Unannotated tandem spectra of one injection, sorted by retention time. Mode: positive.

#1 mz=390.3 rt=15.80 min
112.0 7
148.9 100
162.8 13
166.7 10
253.4 6
260.4 12
278.1 32
278.8 88
287.5 20
388.8 8

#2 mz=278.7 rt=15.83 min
148.9 87
166.6 17
186.7 3
203.7 20
204.5 100
224.9 2
242.7 4
261.1 4
264.0 3
278.7 6

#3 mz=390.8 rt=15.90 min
112.5 3
148.9 100
162.9 3
166.6 54
180.8 2
259.7 4
260.5 19
278.6 81

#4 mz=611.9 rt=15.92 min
239.6 25
284.9 13
285.6 12
286.6 35
298.3 20
354.8 100
355.8 65
356.8 92
372.2 26
488.6 18

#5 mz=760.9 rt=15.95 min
281.9 19
298.5 96
299.5 61
300.5 45
312.6 31
429.8 20
430.8 44
502.8 33
503.8 40
504.7 100

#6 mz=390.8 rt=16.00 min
112.5 4
148.9 100
166.6 52
180.2 3
260.3 21
278.6 74

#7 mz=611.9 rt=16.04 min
284.6 31
285.6 13
286.6 13
354.8 76
355.7 52
356.7 100
386.3 10
387.5 20
388.5 15
522.2 9

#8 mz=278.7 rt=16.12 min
148.9 92
163.0 10
166.6 23
201.9 8
203.3 7
204.4 100
222.5 21
260.7 8
263.7 9
278.5 5

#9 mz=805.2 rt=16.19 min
301.0 4
413.0 86
414.0 100
563.3 4
647.4 25
690.3 14
741.3 7
748.5 7
803.7 26
805.6 9

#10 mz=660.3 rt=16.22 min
515.2 84
620.2 100

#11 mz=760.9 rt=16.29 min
298.6 81
299.5 47
300.5 50
358.6 25
428.8 30
429.8 25
430.9 40
502.8 35
503.7 41
504.7 100

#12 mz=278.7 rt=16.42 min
148.9 38
166.6 13
204.6 100
222.8 12
246.3 10
250.1 5
250.9 2
259.8 3

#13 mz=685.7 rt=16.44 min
237.3 17
357.2 14
358.5 23
428.8 100
429.9 87
443.1 20
460.1 38
640.8 13
667.7 14
685.9 14

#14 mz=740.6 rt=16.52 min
306.3 16
651.0 27
676.8 18
695.6 19
701.4 26
705.2 30
726.7 14
736.5 15
739.1 17
740.9 100

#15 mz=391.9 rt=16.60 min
112.6 5
148.9 100
149.7 3
166.1 4
166.7 36
180.7 3
258.6 2
260.3 31
278.6 100
279.7 2

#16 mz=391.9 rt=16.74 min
112.5 4
148.9 100
162.8 3
166.0 2
166.7 48
180.6 4
259.4 4
260.5 36
277.9 3
278.7 86

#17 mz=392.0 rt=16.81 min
112.7 3
148.9 96
149.8 3
166.7 41
180.8 3
258.8 4
260.3 40
277.8 3
278.7 100
279.7 4

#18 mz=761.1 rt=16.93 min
280.9 20
298.5 100
299.5 31
300.5 32
314.6 20
428.9 25
430.7 39
502.6 18
503.8 32
504.7 68

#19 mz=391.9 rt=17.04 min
112.6 3
148.9 82
150.0 3
166.7 49
259.2 7
260.4 33
277.6 3
278.7 100
279.5 3

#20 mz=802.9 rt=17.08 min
348.0 100
570.7 49
687.2 29
766.2 21

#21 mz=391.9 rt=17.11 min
112.6 5
148.9 100
163.0 4
166.6 46
180.5 5
228.7 3
259.7 8
260.4 26
278.0 4
278.7 95

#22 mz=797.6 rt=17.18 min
569.1 26
597.4 100
645.3 50
716.9 11
765.6 12
797.7 5

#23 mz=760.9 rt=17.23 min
298.6 78
299.5 40
300.5 48
312.5 25
358.6 28
360.5 27
429.8 27
430.8 46
503.7 39
504.7 100

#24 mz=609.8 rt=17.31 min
238.6 5
266.8 5
282.6 5
284.5 20
298.6 20
354.8 100
370.7 14
372.5 8
386.4 19
441.2 5

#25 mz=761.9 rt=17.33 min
298.4 70
299.5 100
300.5 87
359.4 25
429.8 28
430.6 35
431.8 32
503.9 42
504.8 36
505.7 89

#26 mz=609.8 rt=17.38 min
266.9 16
268.8 5
284.6 38
298.7 15
354.7 100
370.6 14
371.6 6
386.1 29
386.7 4
474.8 5

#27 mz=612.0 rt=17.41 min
284.5 18
285.7 16
298.5 18
300.3 19
354.8 100
355.8 47
356.7 95
372.7 19
386.5 22
578.5 15

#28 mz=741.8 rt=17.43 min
494.0 100
548.1 71
623.3 46
647.0 21
659.8 36
695.6 33
720.6 60
723.0 12
726.7 30

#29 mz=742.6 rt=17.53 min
360.7 32
370.7 100
387.6 31
575.1 70
584.1 96
646.4 56
687.4 40
714.4 33
715.8 39
727.3 84

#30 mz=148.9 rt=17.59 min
72.7 13
115.6 3
116.6 100
121.0 16
130.8 2
134.4 21
149.0 36

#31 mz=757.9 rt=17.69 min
266.5 15
280.8 19
282.4 9
298.4 100
358.4 72
372.5 10
414.8 12
428.8 26
460.4 8
502.7 44

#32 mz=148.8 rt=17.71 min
72.8 11
91.6 6
102.7 3
104.8 3
106.8 3
115.2 7
116.6 100
130.6 7
134.4 37
149.0 46

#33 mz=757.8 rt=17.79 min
280.8 22
282.4 11
298.5 100
312.4 25
354.8 14
358.5 23
372.5 16
414.7 24
428.7 41
502.8 58

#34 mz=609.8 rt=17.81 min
252.6 5
268.8 6
284.6 23
298.6 7
312.3 5
354.7 100
370.6 8
385.5 9
386.5 17
576.6 6

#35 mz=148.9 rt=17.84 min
72.8 5
102.4 10
116.5 100
121.3 8
129.8 5
130.6 19
134.4 66
148.8 57

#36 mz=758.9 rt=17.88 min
280.9 20
298.5 100
299.5 13
312.6 21
354.8 10
358.5 19
414.7 10
428.7 44
502.7 77
503.7 12

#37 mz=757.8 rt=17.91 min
266.7 16
280.8 25
282.4 19
298.3 100
312.4 43
357.6 24
358.5 16
414.7 20
428.7 35
502.7 42

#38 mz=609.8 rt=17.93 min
238.3 14
266.7 15
269.0 6
284.6 5
298.6 19
312.7 7
354.8 100
384.6 4
386.2 22
488.6 8

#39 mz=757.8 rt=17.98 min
280.7 38
282.3 17
296.7 16
297.9 23
298.5 100
354.9 23
358.3 42
414.7 30
428.6 39
502.6 70

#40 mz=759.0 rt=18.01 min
266.8 12
280.9 24
298.5 100
299.6 9
312.6 18
358.4 30
414.9 10
428.7 47
502.7 79
503.7 9

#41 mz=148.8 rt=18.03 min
84.7 4
101.7 8
115.7 14
116.6 100
120.8 6
130.0 15
130.7 4
133.7 9
134.5 34
149.0 63

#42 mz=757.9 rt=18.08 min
266.8 9
280.9 25
282.1 12
298.5 100
312.5 12
344.5 11
358.4 24
414.8 10
428.6 42
502.7 38

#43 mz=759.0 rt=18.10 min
280.9 25
298.5 100
299.5 15
312.6 16
354.7 10
358.5 24
428.7 51
429.7 12
502.7 86
503.7 11

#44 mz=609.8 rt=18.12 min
220.6 5
238.3 4
266.5 4
284.5 21
298.4 17
354.8 100
370.7 5
386.4 6
482.6 6
488.6 3

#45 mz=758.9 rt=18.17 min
266.7 11
280.9 19
282.6 10
298.4 100
299.5 12
312.4 14
358.5 25
428.8 51
502.7 75
503.7 10

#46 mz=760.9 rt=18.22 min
298.5 95
299.5 68
300.6 63
312.5 31
358.5 25
428.9 26
430.8 51
502.7 40
503.8 37
504.7 100

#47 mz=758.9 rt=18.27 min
266.8 7
280.9 19
298.4 100
299.5 7
312.6 17
358.4 27
414.8 6
428.8 49
502.6 60
503.7 14

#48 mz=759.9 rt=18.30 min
266.8 14
280.9 20
298.5 100
299.5 61
312.6 21
428.7 46
429.7 36
430.7 16
502.8 45
503.7 76

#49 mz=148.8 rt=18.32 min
72.6 6
101.8 5
102.4 5
110.9 3
114.9 5
116.6 96
130.1 6
134.4 19
148.7 100

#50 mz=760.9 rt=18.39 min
298.5 100
299.5 50
300.5 69
312.4 23
428.7 20
429.8 26
430.8 47
502.7 38
503.8 42
504.7 90

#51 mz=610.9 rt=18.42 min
284.3 9
285.5 10
298.3 9
354.8 100
355.7 53
371.7 9
385.9 17
386.8 8
387.6 11
577.7 7

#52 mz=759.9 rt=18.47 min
280.8 25
298.5 100
299.6 50
312.5 18
358.4 26
359.4 26
428.8 32
429.8 47
502.7 34
503.7 86

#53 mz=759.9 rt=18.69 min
280.8 20
282.2 17
298.4 100
299.5 49
358.4 19
359.3 23
428.6 15
429.7 37
502.7 34
503.7 49

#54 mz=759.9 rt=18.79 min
298.5 100
299.5 45
300.5 20
312.6 20
358.4 15
359.5 15
428.7 29
429.7 37
502.8 39
503.7 64

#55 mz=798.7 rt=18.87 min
724.8 100
743.5 15
752.6 63

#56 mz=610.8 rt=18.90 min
239.3 5
284.7 19
285.5 10
298.4 25
354.8 100
355.8 28
370.7 7
386.6 12
507.1 6
592.6 15

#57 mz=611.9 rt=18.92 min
238.5 23
286.0 12
286.7 8
354.9 100
355.8 47
356.7 42
385.9 11
387.3 40
489.5 8
577.3 19

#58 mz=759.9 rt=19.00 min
281.0 24
298.5 100
299.6 33
312.5 27
358.5 23
428.7 27
429.8 42
502.7 40
503.7 60
504.8 19

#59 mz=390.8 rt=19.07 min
112.7 2
148.9 100
162.9 7
166.1 5
166.7 54
180.7 3
260.3 17
277.8 6
278.7 79

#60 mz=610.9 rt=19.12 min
266.9 12
268.7 11
285.7 10
298.8 11
354.7 100
355.8 73
370.6 21
371.9 12
386.1 10
387.2 25

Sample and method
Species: Pseudomonas aeruginosa
Instrument: LCQ Advantage
Treatment: untreated
Strain: PA14
Project: Biofilm inhibitor taurolithocholic acid alters colony morphology, specialized metabolism, and virulence of Pseudomonas aeruginosa
